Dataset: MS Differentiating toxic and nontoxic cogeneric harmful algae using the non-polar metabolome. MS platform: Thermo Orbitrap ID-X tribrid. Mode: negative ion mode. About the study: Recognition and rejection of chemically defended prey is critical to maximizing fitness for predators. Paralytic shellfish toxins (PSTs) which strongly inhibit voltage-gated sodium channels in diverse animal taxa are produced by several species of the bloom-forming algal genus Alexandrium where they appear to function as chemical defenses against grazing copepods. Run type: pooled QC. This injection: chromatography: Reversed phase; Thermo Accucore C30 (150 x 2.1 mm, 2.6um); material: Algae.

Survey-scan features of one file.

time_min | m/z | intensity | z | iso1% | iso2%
0.86 | 507.238 | 3.4e5 | - | - | -
0.86 | 361.150 | 3.4e5 | - | - | -
0.86 | 501.160 | 3.2e5 | - | - | -
0.86 | 431.229 | 3.2e5 | - | - | -
0.86 | 493.222 | 3.2e5 | - | - | -
0.86 | 391.189 | 3.2e5 | - | - | -
0.86 | 499.219 | 3.0e5 | - | - | -
0.86 | 285.135 | 3.0e5 | - | - | -
0.86 | 689.404 | 2.9e5 | - | - | -
0.86 | 323.150 | 2.8e5 | - | - | -
0.86 | 377.174 | 2.8e5 | - | - | -
0.86 | 741.349 | 2.7e5 | - | - | -
0.86 | 467.154 | 2.6e5 | - | - | -
0.86 | 367.140 | 2.5e5 | - | - | -
0.86 | 413.143 | 2.5e5 | - | - | -
0.86 | 419.192 | 2.5e5 | - | - | -
0.86 | 527.176 | 2.5e5 | - | - | -
0.86 | 533.217 | 2.5e5 | - | - | -
0.86 | 213.113 | 2.4e5 | - | - | -
0.86 | 450.199 | 2.4e5 | - | - | -
0.86 | 437.177 | 2.4e5 | - | - | -
0.86 | 381.150 | 2.3e5 | - | - | -
0.86 | 409.200 | 2.3e5 | - | - | -
0.86 | 385.150 | 2.3e5 | - | - | -
0.86 | 453.214 | 2.2e5 | - | - | -
0.86 | 433.208 | 2.2e5 | - | - | -
0.86 | 497.335 | 2.2e5 | - | - | -
0.86 | 529.230 | 2.2e5 | - | - | -
0.86 | 381.155 | 2.1e5 | - | - | -
0.86 | 473.164 | 2.1e5 | - | - | -
0.86 | 477.235 | 2.0e5 | - | - | -
0.86 | 397.112 | 2.0e5 | - | - | -
0.86 | 415.153 | 2.0e5 | - | - | -
0.86 | 337.142 | 1.9e5 | - | - | -
0.86 | 593.237 | 1.9e5 | - | - | -
0.86 | 389.174 | 1.9e5 | - | - | -
0.86 | 197.082 | 1.8e5 | - | - | -
0.86 | 533.254 | 1.8e5 | - | - | -
0.86 | 187.097 | 1.8e5 | - | - | -
0.86 | 281.140 | 1.8e5 | - | - | -
0.86 | 503.214 | 1.7e5 | - | - | -
0.86 | 525.235 | 1.6e5 | - | - | -
0.86 | 483.186 | 1.6e5 | - | - | -
0.86 | 411.166 | 1.5e5 | - | - | -
0.87 | 465.190 | 7.5e5 | 1 | 26 | -
0.87 | 329.161 | 5.7e5 | - | - | -
0.87 | 429.213 | 5.4e5 | - | - | -
0.87 | 433.200 | 4.7e5 | - | - | -
0.87 | 327.145 | 4.5e5 | - | - | -
0.87 | 345.155 | 4.4e5 | - | - | -
0.87 | 457.208 | 4.2e5 | - | - | -
0.87 | 271.119 | 4.2e5 | - | - | -
0.87 | 493.185 | 4.1e5 | - | - | -
0.87 | 509.165 | 4.0e5 | - | - | -
0.87 | 445.208 | 3.9e5 | - | - | -
0.87 | 301.129 | 3.7e5 | - | - | -
0.87 | 355.140 | 3.7e5 | - | - | -
0.87 | 339.145 | 3.4e5 | - | - | -
0.87 | 257.140 | 3.4e5 | - | - | -
0.87 | 487.219 | 3.4e5 | - | - | -
0.87 | 313.130 | 3.2e5 | - | - | -
0.87 | 288.937 | 3.2e5 | - | - | -
0.87 | 443.193 | 3.2e5 | - | - | -
0.87 | 375.166 | 3.1e5 | - | - | -
0.87 | 483.224 | 3.1e5 | - | - | -
0.87 | 445.245 | 3.0e5 | - | - | -
0.87 | 453.190 | 3.0e5 | - | - | -
0.87 | 201.113 | 3.0e5 | - | - | -
0.87 | 559.275 | 3.0e5 | - | - | -
0.87 | 473.204 | 3.0e5 | - | - | -
0.87 | 253.109 | 3.0e5 | - | - | -
0.87 | 415.161 | 2.8e5 | - | - | -
0.87 | 503.206 | 2.7e5 | - | - | -
0.87 | 325.166 | 2.6e5 | - | - | -
0.87 | 519.238 | 2.5e5 | - | - | -
0.87 | 241.108 | 2.5e5 | - | - | -
0.87 | 501.196 | 2.5e5 | - | - | -
0.87 | 447.188 | 2.5e5 | - | - | -
0.87 | 303.109 | 2.4e5 | - | - | -
0.87 | 549.249 | 2.4e5 | - | - | -
0.87 | 239.761 | 2.4e5 | - | - | -
0.87 | 451.192 | 2.3e5 | - | - | -
0.87 | 431.185 | 2.3e5 | - | - | -
0.87 | 465.227 | 2.3e5 | - | - | -
0.87 | 265.109 | 2.2e5 | - | - | -
0.87 | 417.169 | 2.2e5 | - | - | -
0.87 | 543.246 | 2.0e5 | - | - | -
0.87 | 521.254 | 2.0e5 | - | - | -
0.87 | 243.756 | 1.7e5 | - | - | -
0.87 | 453.172 | 1.7e5 | - | - | -
0.87 | 425.143 | 1.7e5 | - | - | -
0.87 | 555.206 | 1.7e5 | - | - | -
0.87 | 449.177 | 1.6e5 | - | - | -
0.88 | 389.137 | 6.5e5 | - | - | -
0.88 | 385.187 | 5.8e5 | - | - | -
0.88 | 343.176 | 5.4e5 | - | - | -
0.88 | 387.202 | 5.4e5 | - | - | -
0.88 | 401.182 | 5.1e5 | - | - | -
0.88 | 399.203 | 5.1e5 | - | - | -
0.88 | 431.193 | 5.0e5 | - | - | -
